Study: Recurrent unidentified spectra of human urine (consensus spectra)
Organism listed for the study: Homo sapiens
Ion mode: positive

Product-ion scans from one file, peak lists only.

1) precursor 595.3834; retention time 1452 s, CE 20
    89.0598: 3
    133.0861: 3
    177.1122: 2
    257.2468: 2
    306.2905: 2
    324.2922: 1
    329.1603: 2
    351.7278: 2
    430.2340: 2
    493.0727: 2
    507.4857: 2
    509.7306: 2
    595.3828: 100

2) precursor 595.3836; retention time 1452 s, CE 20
    71.0722: 3
    89.0601: 3
    161.2076: 4
    261.1316: 4
    305.7238: 2
    407.4575: 4
    445.6866: 4
    576.6448: 3
    595.3821: 100

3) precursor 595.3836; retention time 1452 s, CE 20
    75.0168: 1
    103.8542: 1
    108.0788: 1
    150.0950: 1
    160.1968: 2
    202.9297: 1
    343.2231: 3
    354.0292: 1
    363.0901: 1
    427.1454: 1
    492.0386: 2
    504.1842: 1
    507.8915: 1
    574.6703: 2
    595.3828: 100

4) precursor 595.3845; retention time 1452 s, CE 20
    133.0857: 4
    146.8387: 3
    215.7823: 3
    224.7762: 3
    268.9113: 2
    282.2292: 3
    302.8506: 3
    343.2236: 3
    353.8282: 3
    377.3758: 3
    432.3356: 3
    440.2222: 2
    444.3112: 3
    446.1037: 3
    529.9949: 3
    595.3824: 100

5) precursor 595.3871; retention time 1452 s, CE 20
    55.0621: 3
    62.0768: 3
    65.9061: 3
    79.0430: 3
    134.0065: 3
    141.1505: 3
    178.2292: 6
    191.0486: 3
    337.0360: 3
    338.1422: 3
    338.1723: 4
    341.6852: 3
    343.2217: 5
    437.6919: 3
    438.6593: 3
    566.9126: 3
    586.4359: 3
    595.3828: 100

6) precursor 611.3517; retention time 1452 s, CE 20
    60.9109: 7
    65.9903: 4
    190.1568: 4
    310.1625: 6
    356.0716: 10
    387.2445: 6
    548.8723: 4
    590.4747: 6
    611.3571: 100

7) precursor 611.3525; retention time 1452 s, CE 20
    88.0984: 5
    89.0598: 5
    93.0229: 3
    195.2069: 4
    222.8647: 4
    253.2861: 4
    318.0633: 5
    320.7245: 5
    347.3703: 5
    356.0713: 6
    386.0281: 5
    452.3705: 5
    479.9695: 5
    515.0700: 3
    611.3569: 100

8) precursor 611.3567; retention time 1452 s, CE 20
    64.9969: 3
    89.0598: 5
    97.8640: 2
    152.9215: 4
    192.8663: 2
    210.0617: 5
    256.8463: 4
    330.8222: 4
    358.4306: 3
    406.1749: 4
    429.1958: 4
    455.1841: 4
    455.8483: 4
    474.2901: 3
    529.2598: 4
    544.3315: 4
    582.8231: 4
    611.3573: 100

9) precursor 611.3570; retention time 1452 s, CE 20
    62.0706: 4
    66.0243: 3
    89.0600: 6
    133.0860: 7
    177.1125: 6
    178.2289: 10
    221.1387: 6
    246.1665: 3
    268.7036: 4
    310.8560: 4
    351.1291: 5
    355.0705: 5
    356.0724: 8
    421.4902: 4
    565.8459: 4
    611.3565: 100

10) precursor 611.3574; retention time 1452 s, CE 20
    89.0601: 5
    148.1837: 5
    225.9447: 3
    355.0705: 8
    357.0650: 5
    422.2715: 5
    492.5717: 6
    536.6492: 6
    611.3564: 100

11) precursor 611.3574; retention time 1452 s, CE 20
    61.0313: 5
    89.0599: 7
    133.0863: 5
    164.1573: 5
    194.8807: 4
    310.9137: 5
    355.0704: 6
    568.2789: 6
    611.3561: 100

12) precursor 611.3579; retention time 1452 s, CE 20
    58.8931: 2
    60.8892: 2
    89.0598: 5
    91.8739: 4
    96.0240: 4
    98.0458: 5
    115.1377: 3
    185.1479: 4
    187.1779: 3
    355.0703: 4
    356.0713: 5
    413.3315: 4
    450.8300: 4
    474.4319: 4
    495.7071: 4
    560.6420: 4
    607.7128: 4
    611.3565: 100

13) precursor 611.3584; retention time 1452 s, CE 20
    70.0043: 3
    89.0600: 6
    115.1297: 4
    144.1862: 3
    214.1226: 4
    340.8742: 4
    404.1410: 4
    408.7733: 4
    409.8025: 3
    419.4579: 3
    460.3940: 4
    611.3564: 100

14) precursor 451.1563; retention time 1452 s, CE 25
    80.9480: 18
    82.9449: 5
    90.9766: 11
    136.0483: 8
    143.8143: 4
    235.8026: 5
    248.9006: 7
    274.8794: 5
    328.3550: 5
    348.1841: 10
    358.8022: 6
    404.7021: 12
    423.1362: 9
    426.4270: 5
    428.1406: 100
    446.1508: 44
    446.1856: 6
    451.1566: 17

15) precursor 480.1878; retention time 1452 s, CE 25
    191.1072: 3
    203.0708: 38
    251.1281: 2
    259.1003: 3
    287.1320: 9
    304.1552: 100

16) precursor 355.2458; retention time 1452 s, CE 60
    80.9480: 23
    82.9449: 6
    84.9597: 17
    123.0748: 6
    158.9278: 6
    172.8989: 7
    176.9381: 12
    190.9100: 10
    192.9111: 23
    200.8942: 58
    201.8943: 8
    204.8892: 9
    214.8732: 12
    218.9048: 100
    219.9053: 14
    223.9107: 11
    241.9205: 14
    252.9099: 11

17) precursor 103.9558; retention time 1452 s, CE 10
    58.0653: 8
    62.9292: 100
    75.0999: 3
    80.9397: 3
    81.0145: 2
    86.0601: 2
    90.0197: 3
    103.9558: 33

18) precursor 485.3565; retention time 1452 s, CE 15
    89.0597: 5
    133.0860: 9
    173.0784: 3
    177.1121: 6
    178.2283: 7
    199.1250: 5
    221.1381: 9
    228.9976: 4
    243.1516: 3
    288.9219: 3
    293.8054: 2
    384.2354: 100
    384.7372: 31
    392.7489: 85
    393.2506: 30
    416.9151: 7
    444.8501: 3
    485.3546: 6

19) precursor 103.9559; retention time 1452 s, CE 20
    58.0653: 7
    62.9293: 100
    74.0967: 3
    75.1000: 6
    103.9559: 2

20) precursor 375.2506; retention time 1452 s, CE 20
    90.9762: 1
    375.2506: 100

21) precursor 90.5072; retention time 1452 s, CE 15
    56.9650: 5
    77.0130: 4
    78.9992: 5
    88.0044: 100

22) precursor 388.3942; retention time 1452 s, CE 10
    371.2278: 2
    388.3938: 100

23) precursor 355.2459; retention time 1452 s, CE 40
    80.9481: 17
    82.9448: 7
    90.9765: 6
    202.0390: 4
    202.9818: 6
    210.9217: 6
    214.8734: 6
    218.9048: 26
    219.9044: 4
    228.9984: 26
    229.9959: 22
    241.9206: 19
    246.8992: 5
    264.9362: 5
    308.9003: 25
    309.9015: 6
    326.9100: 11
    355.2455: 100

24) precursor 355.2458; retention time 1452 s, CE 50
    80.9480: 25
    82.9449: 8
    84.9596: 11
    174.9007: 7
    192.9111: 17
    200.8941: 63
    201.8942: 8
    210.9215: 10
    214.8731: 18
    218.9047: 100
    219.9045: 14
    222.9003: 7
    223.9097: 8
    228.9975: 11
    229.9963: 12
    234.8993: 6
    241.9204: 11
    308.8995: 9

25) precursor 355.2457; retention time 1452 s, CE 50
    80.9481: 34
    82.9449: 13
    84.9597: 11
    113.0572: 10
    174.9011: 7
    184.0283: 6
    192.9111: 20
    200.8943: 67
    204.8887: 7
    210.9220: 8
    214.8737: 13
    218.9048: 100
    219.9047: 17
    228.8880: 8
    228.9980: 8
    229.9962: 7
    241.9203: 7
    255.9576: 7

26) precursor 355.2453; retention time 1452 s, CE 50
    80.9479: 28
    82.9448: 10
    84.9596: 14
    90.9766: 8
    158.9273: 9
    184.8884: 7
    192.9106: 16
    194.9087: 6
    200.8941: 56
    201.8942: 13
    210.9216: 15
    214.8731: 12
    218.9046: 100
    219.9047: 16
    228.9975: 14
    229.9956: 14
    241.9206: 11
    252.9097: 8

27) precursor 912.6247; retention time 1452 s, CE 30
    57.0647: 13
    71.0804: 23
    73.0597: 4
    85.0961: 24
    87.0390: 31
    89.0546: 100
    121.0599: 11
    131.0654: 6
    133.0811: 48
    147.0756: 11
    149.0913: 6
    163.1070: 4
    165.0863: 6
    177.1076: 8
    261.2172: 29
    283.0149: 34
    284.0183: 6
    305.2437: 22

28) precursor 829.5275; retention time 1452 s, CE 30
    771.4851: 1
    829.5272: 100

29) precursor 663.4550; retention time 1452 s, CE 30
    57.0701: 3
    80.9480: 5
    82.9451: 4
    90.9769: 4
    136.0617: 5
    161.9087: 4
    177.8516: 4
    178.2292: 6
    193.0633: 4
    280.9271: 4
    361.1868: 4
    395.1156: 4
    434.2497: 3
    439.2040: 24
    471.8963: 4
    495.2667: 100
    551.3295: 30
    609.0666: 5

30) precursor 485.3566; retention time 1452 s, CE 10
    384.2351: 24
    384.7367: 7
    392.7485: 100
    393.2503: 30
    416.9140: 2
    476.8428: 2
    485.3553: 32

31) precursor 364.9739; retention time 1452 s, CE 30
    80.9481: 12
    82.9448: 3
    90.9766: 6
    113.0571: 3
    172.9719: 2
    173.0784: 7
    184.0285: 3
    184.8889: 5
    184.9719: 3
    198.9876: 7
    202.0384: 2
    202.9829: 7
    216.9980: 3
    228.9982: 100
    229.0347: 2
    247.0020: 6
    248.9989: 3
    297.2464: 2

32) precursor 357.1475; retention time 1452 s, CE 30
    80.9480: 13
    82.9450: 6
    90.9770: 14
    100.0610: 3
    115.9644: 41
    116.9620: 10
    133.9745: 6
    134.9727: 5
    156.9912: 4
    220.9345: 8
    248.8999: 3
    305.8577: 4
    310.8063: 3
    310.9008: 11
    315.8436: 4
    328.8216: 4
    333.8525: 6
    357.1479: 100

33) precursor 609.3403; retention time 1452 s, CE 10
    609.3396: 100

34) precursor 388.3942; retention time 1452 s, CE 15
    133.0861: 1
    371.2278: 2
    388.3938: 100

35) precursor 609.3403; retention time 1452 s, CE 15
    609.3395: 100

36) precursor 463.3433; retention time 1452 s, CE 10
    173.0785: 28
    362.2222: 42
    362.7241: 13
    370.7355: 100
    371.2372: 32
    463.3426: 22

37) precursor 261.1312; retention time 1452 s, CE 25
    261.1310: 100

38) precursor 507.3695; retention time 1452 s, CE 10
    173.0785: 8
    406.2486: 17
    406.7500: 4
    414.7617: 100
    415.2634: 33
    498.8558: 4
    507.3684: 52

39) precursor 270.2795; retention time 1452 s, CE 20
    158.1542: 5
    270.2795: 100

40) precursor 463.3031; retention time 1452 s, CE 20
    441.1254: 1
    463.3029: 100

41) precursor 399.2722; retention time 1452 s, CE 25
    57.0698: 1
    80.9478: 1
    90.9765: 1
    173.0781: 1
    195.0601: 1
    199.0731: 2
    228.9981: 3
    229.9961: 1
    230.9934: 2
    262.9228: 1
    358.1505: 1
    399.2718: 100

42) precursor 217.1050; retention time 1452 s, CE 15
    217.1050: 100

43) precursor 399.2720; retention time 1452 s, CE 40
    57.0698: 2
    64.9774: 1
    80.9478: 4
    82.9449: 1
    90.9766: 2
    195.0603: 1
    211.0254: 1
    228.9980: 4
    229.0355: 1
    230.9937: 1
    399.2717: 100

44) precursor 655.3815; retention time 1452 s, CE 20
    89.0585: 1
    133.0847: 1
    341.3044: 1
    655.3813: 100

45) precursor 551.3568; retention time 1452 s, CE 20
    439.2039: 2
    495.2669: 10
    551.3568: 100

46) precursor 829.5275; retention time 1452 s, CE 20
    771.4862: 1
    829.5278: 100

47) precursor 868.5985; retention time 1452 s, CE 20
    71.0808: 12
    85.0965: 13
    87.0394: 30
    89.0551: 79
    131.0659: 22
    133.0815: 100
    165.0868: 7
    175.0923: 18
    177.1080: 45
    211.1289: 5
    219.1187: 6
    221.1344: 11
    261.2176: 13
    287.2334: 7
    305.2440: 37
    349.2703: 10
    851.5718: 5
    868.5992: 12

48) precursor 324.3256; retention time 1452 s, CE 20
    93.0367: 1
    259.8431: 2
    260.8415: 2
    277.8539: 3
    278.0996: 2
    278.8515: 3
    282.8593: 1
    300.8696: 1
    301.8684: 1
    324.3269: 100

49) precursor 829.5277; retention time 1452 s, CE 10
    829.5276: 100

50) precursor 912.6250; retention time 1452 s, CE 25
    57.0648: 9
    71.0805: 17
    85.0962: 20
    87.0391: 34
    89.0547: 100
    121.0600: 7
    131.0655: 12
    133.0812: 74
    147.0757: 8
    149.0915: 4
    165.0864: 8
    175.0920: 7
    177.1076: 20
    261.2173: 22
    283.0150: 47
    284.0185: 8
    285.0198: 4
    305.2437: 33

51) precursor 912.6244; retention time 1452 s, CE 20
    71.0805: 12
    85.0963: 14
    87.0391: 33
    89.0548: 83
    131.0656: 22
    133.0812: 100
    165.0865: 7
    175.0920: 19
    177.1076: 44
    219.1185: 6
    221.1341: 10
    261.2173: 13
    283.0150: 35
    284.0183: 5
    287.2330: 7
    305.2437: 38
    349.2700: 10
    912.6339: 6

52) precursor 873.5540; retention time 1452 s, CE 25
    184.0689: 1
    283.0155: 1
    815.5105: 1
    873.5536: 100

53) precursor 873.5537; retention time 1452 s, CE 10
    873.5535: 100

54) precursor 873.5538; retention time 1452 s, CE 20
    184.0689: 1
    283.0152: 1
    815.5112: 1
    873.5537: 100

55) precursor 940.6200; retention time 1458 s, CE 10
    87.0389: 3
    131.0650: 1
    133.0807: 1
    175.0914: 1
    219.1183: 1
    291.2275: 1
    923.5945: 1
    940.6188: 100

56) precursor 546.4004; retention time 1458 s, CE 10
    66.9688: 2
    150.0951: 2
    173.0780: 4
    182.9811: 2
    304.8276: 1
    312.0571: 2
    315.8604: 2
    335.2586: 2
    394.9786: 2
    395.1686: 2
    403.2328: 4
    451.8834: 2
    458.2662: 2
    468.1842: 2
    492.0048: 2
    529.3735: 30
    546.3997: 100

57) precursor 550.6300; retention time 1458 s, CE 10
    54.0401: 2
    101.0969: 3
    107.8881: 2
    227.7485: 2
    263.8900: 3
    275.7548: 3
    326.2967: 2
    341.2318: 2
    369.7216: 1
    409.7174: 3
    416.9847: 3
    419.3001: 2
    425.0073: 3
    532.8275: 3
    550.6292: 100

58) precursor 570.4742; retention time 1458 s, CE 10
    117.0380: 6
    121.8669: 5
    162.1210: 5
    269.8752: 4
    323.1485: 5
    326.0441: 3
    337.7852: 4
    362.8719: 5
    382.9281: 5
    382.9741: 5
    417.9937: 5
    482.5181: 5
    507.5332: 5
    570.4731: 100

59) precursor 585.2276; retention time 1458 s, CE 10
    57.0699: 3
    103.9855: 1
    112.9225: 3
    148.1710: 2
    164.0580: 2
    178.2263: 3
    183.9900: 2
    195.8095: 2
    268.7021: 3
    351.7363: 2
    356.7443: 3
    366.7306: 3
    521.6751: 3
    551.5483: 3
    560.8327: 3
    570.9804: 3
    577.0612: 3
    585.2268: 100

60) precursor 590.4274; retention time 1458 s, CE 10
    71.9327: 4
    76.8826: 4
    115.0552: 4
    173.0782: 6
    318.0477: 4
    327.2267: 4
    346.9040: 4
    385.3929: 2
    410.1719: 4
    472.8077: 2
    473.1839: 4
    516.0720: 4
    525.1715: 4
    573.3978: 26
    590.4266: 100

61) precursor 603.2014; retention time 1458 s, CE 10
    53.0183: 5
    61.9043: 5
    71.0856: 5
    145.8145: 5
    164.2107: 5
    181.9926: 5
    204.2550: 5
    252.8986: 5
    401.0167: 5
    454.8532: 6
    455.2694: 19
    502.2203: 4
    502.2622: 4
    561.7924: 6
    575.2252: 5
    603.1997: 100

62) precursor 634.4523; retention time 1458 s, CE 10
    93.0586: 6
    98.0920: 5
    154.8936: 3
    161.8336: 6
    173.0786: 6
    193.1363: 6
    210.2014: 6
    227.8575: 4
    270.7594: 5
    408.7279: 4
    466.9272: 6
    492.1469: 5
    537.4529: 6
    617.4249: 19
    634.4516: 100

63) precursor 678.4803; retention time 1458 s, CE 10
    62.0744: 6
    66.9187: 6
    82.9364: 6
    99.9111: 6
    247.2386: 6
    288.7083: 6
    331.8405: 6
    368.7202: 6
    372.1864: 6
    390.3825: 6
    423.0258: 6
    541.5757: 6
    548.7797: 6
    572.6033: 7
    573.9182: 6
    603.7704: 5
    659.4242: 7
    678.4796: 100

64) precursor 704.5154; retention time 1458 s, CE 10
    563.4985: 100
    592.5331: 5
    704.5171: 22

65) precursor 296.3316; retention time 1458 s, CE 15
    58.0653: 6
    80.9480: 7
    82.9449: 1
    90.9768: 3
    206.8707: 1
    228.8789: 1
    228.9982: 4
    232.9279: 1
    250.8609: 1
    272.8654: 1
    273.9698: 1
    296.3312: 100

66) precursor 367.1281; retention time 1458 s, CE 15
    80.9480: 2
    90.9768: 5
    107.9669: 4
    195.1234: 10
    206.9290: 2
    214.9186: 3
    220.9349: 9
    232.9291: 2
    282.9055: 3
    321.1228: 100
    325.8709: 6
    325.9658: 2
    343.8006: 4
    343.8322: 3
    343.8804: 8
    349.2958: 6
    350.2997: 4
    367.1317: 3

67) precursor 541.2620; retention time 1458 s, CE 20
    89.0589: 3
    133.0851: 3
    177.1113: 1
    271.1533: 3
    327.2010: 4
    397.2944: 1
    541.2619: 100

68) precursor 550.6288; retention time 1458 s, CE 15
    75.9050: 2
    103.0342: 2
    149.0007: 2
    178.2274: 3
    256.0425: 2
    276.3196: 2
    324.3690: 1
    365.3767: 2
    401.1252: 2
    416.1365: 2
    450.2083: 2
    493.4821: 2
    495.9308: 2
    525.8831: 2
    528.0624: 2
    533.4418: 7
    535.0350: 2
    550.6294: 100

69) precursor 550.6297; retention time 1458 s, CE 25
    80.9479: 5
    90.0579: 2
    133.0863: 3
    146.8788: 2
    151.8235: 1
    195.7905: 2
    210.0749: 2
    263.1618: 2
    355.7198: 2
    375.9259: 2
    416.7015: 2
    437.8627: 2
    444.1624: 1
    461.0277: 1
    461.4080: 1
    495.2634: 2
    527.6485: 2
    550.6295: 100

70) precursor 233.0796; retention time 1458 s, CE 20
    83.0112: 3
    102.0984: 3
    119.0020: 5
    145.0174: 8
    147.0158: 3
    153.0288: 4
    162.9343: 4
    163.0279: 18
    172.9997: 3
    175.1316: 4
    176.9013: 3
    181.7823: 3
    189.0440: 16
    194.9120: 7
    207.0544: 20
    212.9221: 6
    215.0898: 7
    233.0795: 100

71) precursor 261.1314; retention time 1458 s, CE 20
    260.8913: 100

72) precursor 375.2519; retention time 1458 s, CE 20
    58.8946: 1
    67.8948: 1
    77.9279: 1
    90.9767: 3
    112.9394: 1
    157.1867: 2
    233.7950: 1
    240.1091: 1
    276.8660: 1
    375.2513: 100

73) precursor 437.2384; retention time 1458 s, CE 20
    77.9957: 2
    80.8971: 2
    80.9479: 2
    82.0844: 2
    90.9767: 2
    116.0040: 1
    159.8283: 2
    161.2119: 2
    171.9233: 1
    178.2288: 5
    220.9349: 5
    285.9809: 2
    288.9217: 7
    323.7745: 2
    373.1886: 3
    378.1880: 2
    432.8285: 2
    437.2361: 100

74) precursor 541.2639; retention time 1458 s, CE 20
    60.0337: 4
    68.0384: 5
    72.9279: 5
    89.0795: 5
    95.1278: 3
    95.9689: 5
    96.0869: 3
    133.0859: 6
    200.8522: 5
    253.2670: 6
    280.3234: 5
    289.3135: 3
    397.6757: 3
    440.4371: 5
    450.2362: 5
    460.1346: 5
    541.2636: 100
